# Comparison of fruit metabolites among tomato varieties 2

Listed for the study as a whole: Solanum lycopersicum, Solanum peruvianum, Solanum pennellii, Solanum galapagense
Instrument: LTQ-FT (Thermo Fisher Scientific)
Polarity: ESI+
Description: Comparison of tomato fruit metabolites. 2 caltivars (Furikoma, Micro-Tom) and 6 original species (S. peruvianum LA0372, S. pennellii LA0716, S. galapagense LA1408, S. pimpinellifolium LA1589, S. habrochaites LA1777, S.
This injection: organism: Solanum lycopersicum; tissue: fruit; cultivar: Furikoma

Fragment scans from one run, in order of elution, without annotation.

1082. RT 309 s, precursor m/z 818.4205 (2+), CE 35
strong (>30%): 786.6633 736.5847 778.0703 680.0577 1164.4717 1165.5074
medium (5-30%): 1065.4978 665.9569 801.1818 745.1149 722.5837 737.4611 1222.6350 787.5206 777.3554 1221.5261 680.8869 744.2342

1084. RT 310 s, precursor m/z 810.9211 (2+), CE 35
strong (>30%): 736.5521
medium (5-30%): 679.8266 680.4456 1164.5112 666.0557 722.5529 787.7902 788.5645 1165.5085 793.0336 1221.4949 1065.4514 737.4495 727.6308
weak (<5%): 1066.4510 1222.5232 308.1878 793.9244

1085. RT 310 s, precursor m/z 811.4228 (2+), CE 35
strong (>30%): 736.9713
medium (5-30%): 680.1848 788.5395 1165.5015 680.9559 722.7688 666.2408 793.6645 1164.6011 1066.4370
weak (<5%): 1222.5737 728.0974 1166.5850 1221.6509 802.0180 794.4809 723.5924 667.0117

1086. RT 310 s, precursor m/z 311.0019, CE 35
strong (>30%): 282.9760 247.0558 268.9424
medium (5-30%): 244.9661 205.0400 267.9711 246.2031 281.9419 248.1041 203.0043 203.9854 210.1855 209.1758
weak (<5%): 201.9742 212.1861 211.1631 176.9584 178.0266

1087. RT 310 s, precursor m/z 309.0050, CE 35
strong (>30%): 281.0173 245.0807 266.9476
medium (5-30%): 202.9443 246.0398 265.9261 280.0197 202.0127 244.0707 210.1439 209.1554 175.0264 175.9946
weak (<5%): 239.0362 282.0782 217.1385 238.0345 181.1035

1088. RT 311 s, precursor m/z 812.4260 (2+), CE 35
strong (>30%): 737.9496 737.0678 681.4344 680.5007
medium (5-30%): 789.4503 794.5664 723.7296 1166.4872 1167.4584 666.5118 1165.5066 667.4634 803.1325 1066.4882
weak (<5%): 1222.6292 1224.5862 1223.5349 1068.4762

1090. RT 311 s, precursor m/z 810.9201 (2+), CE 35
strong (>30%): 736.3152 736.9556 680.0515 788.1685
medium (5-30%): 1164.5720 665.9677 1065.4097 722.3809 1165.6194 723.0682 793.1998 1221.5253 793.9860 680.9416 788.9608 1222.5771 994.4470 1066.5846

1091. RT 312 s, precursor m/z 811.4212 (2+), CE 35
strong (>30%): 736.8098 680.2567
medium (5-30%): 737.5298 1165.4902 788.4976 722.8527 680.9600 793.9825 666.2542 1222.5917 1066.3904 727.9503 1164.4532 1166.5042
weak (<5%): 793.3047 666.8688 1065.4039 995.4395

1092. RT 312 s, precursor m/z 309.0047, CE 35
strong (>30%): 281.0556 245.0524 267.0306
medium (5-30%): 202.9886 266.0126 246.0539 280.0639 202.0246 210.1836 244.0910 209.1578 174.9225 176.0130
weak (<5%): 181.1275 217.1806 238.9434 282.0962 224.0086

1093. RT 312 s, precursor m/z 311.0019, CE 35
strong (>30%): 283.0085 247.0491 269.0208 245.0532
medium (5-30%): 205.0563 267.9452 282.1482 246.0147 248.1191 202.9825 204.0363 209.0672 210.2306
weak (<5%): 178.0201 202.0201 211.1636 212.1673 177.0156

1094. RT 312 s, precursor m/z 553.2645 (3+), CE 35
strong (>30%): 632.0393 690.2379 690.9500 541.9948 575.4610 425.8942 533.6404 732.7996 676.9682 746.9940 538.4456
medium (5-30%): 456.9548 621.5765 622.4162 733.5369 676.3207 701.3074 702.0258

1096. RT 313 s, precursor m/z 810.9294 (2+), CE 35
strong (>30%): 736.2903 736.9730 679.7900 680.4642 788.0631 1164.5129
medium (5-30%): 665.8652 1165.5380 722.3572 1065.4396 793.6188 1221.4318 723.0536 666.5869 1066.4675 1222.4463 727.6344 994.4189

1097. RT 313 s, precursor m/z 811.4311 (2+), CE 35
strong (>30%): 736.7554 680.2483 737.5533
medium (5-30%): 680.9890 1165.5640 722.8019 788.3199 666.2628 789.0568 1066.4264 1222.4744 1164.6833 793.8364 1166.5890 802.0754 728.0079 723.4664
weak (<5%): 1065.3446

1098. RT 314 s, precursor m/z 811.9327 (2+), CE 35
strong (>30%): 737.4344 680.9380
medium (5-30%): 736.6762 788.9078 680.2043 723.1752 1166.5623 794.0588 666.8082 1165.4976 728.5812 802.5920 666.1223 1223.4502 1067.4928 1066.5042 1164.5321
weak (<5%): 1222.4775

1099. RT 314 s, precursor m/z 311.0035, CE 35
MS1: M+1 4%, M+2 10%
strong (>30%): 282.9601 247.0484 269.0491 245.0604
medium (5-30%): 268.0040 205.0848 245.9904 248.1499 281.9965 203.9615 203.0044
weak (<5%): 209.0824 210.0735 202.0504 178.0792 244.2498 241.0340 175.1468

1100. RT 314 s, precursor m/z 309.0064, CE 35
strong (>30%): 280.9808 245.0527
medium (5-30%): 266.8839 203.0518 246.1344 265.9848 244.2333 210.1044 201.9860 280.0195 209.0486
weak (<5%): 176.0887 181.0908 175.1372 217.0661 239.0389 223.1164 106.1306

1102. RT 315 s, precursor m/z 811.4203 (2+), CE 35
strong (>30%): 737.2493 680.3420
medium (5-30%): 736.5817 788.5821 1165.4797 666.1821 722.9479 793.7200 1164.5603 1222.5393 1066.4487 666.8837 1166.5568
weak (<5%): 1065.4966 1223.6768 681.4944 1221.4500 727.8939

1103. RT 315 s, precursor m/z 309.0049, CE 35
strong (>30%): 281.0434 245.0315 267.0458
medium (5-30%): 203.1222 244.1569 246.0112 265.9803 202.0259 279.9950 210.1519 209.1045 282.0890 176.0516
weak (<5%): 175.0491 181.0498 268.0740 224.0458 217.0853

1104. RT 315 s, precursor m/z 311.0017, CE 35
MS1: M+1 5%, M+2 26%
strong (>30%): 283.0959 247.0258 269.0371
medium (5-30%): 245.0817 268.0055 205.0288 281.9975 246.0837 248.0591 210.0673 209.0476 204.1190
weak (<5%): 203.0170 212.0788 244.1494 178.0702 202.0370 177.0257

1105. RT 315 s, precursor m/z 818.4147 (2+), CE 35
strong (>30%): 786.6011 736.4775 680.0291 777.7967 1164.4729
medium (5-30%): 1065.3876 666.1082 778.4854 1165.6139 722.5040 801.4982 744.2449 1221.5315 994.4414 1358.5623 1222.5796 571.2851 800.8333

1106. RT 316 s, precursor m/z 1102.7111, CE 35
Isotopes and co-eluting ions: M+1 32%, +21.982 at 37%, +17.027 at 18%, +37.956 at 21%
strong (>30%): 666.3317 1084.5240 665.2789
medium (5-30%): 648.2964 1044.2689 485.3250 647.2301 486.3416 893.3162 892.3149 971.5381 607.2297 608.3518 1074.5610 372.2463
weak (<5%): 835.4469 891.3564 632.3407

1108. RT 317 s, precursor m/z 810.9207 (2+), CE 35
strong (>30%): 736.5397 680.0206
medium (5-30%): 1164.4602 788.0851 737.3979 722.4907 1165.5000 665.7329 680.9392 1065.3882 1221.4799 1222.5201 788.9993
weak (<5%): 727.5565 793.0198 666.3574 994.4150 723.4756

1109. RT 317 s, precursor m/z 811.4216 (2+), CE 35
strong (>30%): 736.9925 680.2770
medium (5-30%): 788.4975 666.3785 1165.5483 723.0573 736.3353 681.0460 1164.5077 1222.5271 1066.6162 794.0842
weak (<5%): 1166.5312 793.3151 737.8953 802.0434 1221.4509 1223.5809

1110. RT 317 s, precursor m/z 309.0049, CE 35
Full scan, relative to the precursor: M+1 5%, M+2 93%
strong (>30%): 281.0315 245.0588
medium (5-30%): 267.0450 203.1036 246.0345 202.0412 280.0564 265.9563 210.1493 209.0677 244.0165 175.9832
weak (<5%): 175.0227 181.2162 217.0681 239.0757 223.8985 238.0349

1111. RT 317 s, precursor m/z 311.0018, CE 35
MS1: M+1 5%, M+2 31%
strong (>30%): 283.0226 247.0672 269.0252
medium (5-30%): 245.0836 268.0201 205.0804 246.1711 282.0889 209.1451 248.0517 203.9831 210.1695 202.9797
weak (<5%): 201.9800 211.1321 178.1006 177.0760 241.0573

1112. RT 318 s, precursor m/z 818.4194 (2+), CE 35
strong (>30%): 786.5692 736.2818 1164.4576 777.7568
medium (5-30%): 679.7967 736.9436 680.4009 1065.3730 778.4133 1165.6744 1221.5104 744.1853 801.5496 994.4478 665.8400 1222.4674 800.7383 722.3298

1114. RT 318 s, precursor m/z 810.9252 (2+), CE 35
strong (>30%): 736.3101 680.0361 736.9705 1164.4958
medium (5-30%): 666.0460 722.6514 787.8925 1165.5242 1221.4771 788.5815 1065.3997 793.3134 1066.4539 727.5298 680.9041 1222.4609 994.4526
weak (<5%): 308.2820

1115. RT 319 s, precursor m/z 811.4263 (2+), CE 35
strong (>30%): 736.7399 680.4014 737.5914
medium (5-30%): 788.4919 1165.4872 722.9164 666.2114 1066.4482 1164.6034 728.1623 794.0237 1222.5332 1166.4677
weak (<5%): 995.3938 1065.5034 802.0933 681.3996 994.3610

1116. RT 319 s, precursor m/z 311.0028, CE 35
strong (>30%): 282.9095 247.0974 268.8996 245.0478
medium (5-30%): 204.9496 246.2552 248.0834 267.8482 202.9407 203.9779 209.0850 210.1700
weak (<5%): 244.0857 211.1735 177.9769 201.9535 212.1403 177.0505

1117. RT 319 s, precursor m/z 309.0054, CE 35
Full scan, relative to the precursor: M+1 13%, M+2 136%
strong (>30%): 281.0533 245.0377
medium (5-30%): 266.9445 203.0219 246.0818 280.2183 266.0281 202.0974 210.1605 244.0391 209.0742 176.0661
weak (<5%): 174.9790 181.1463 239.0931 224.0630 217.1059 223.0536
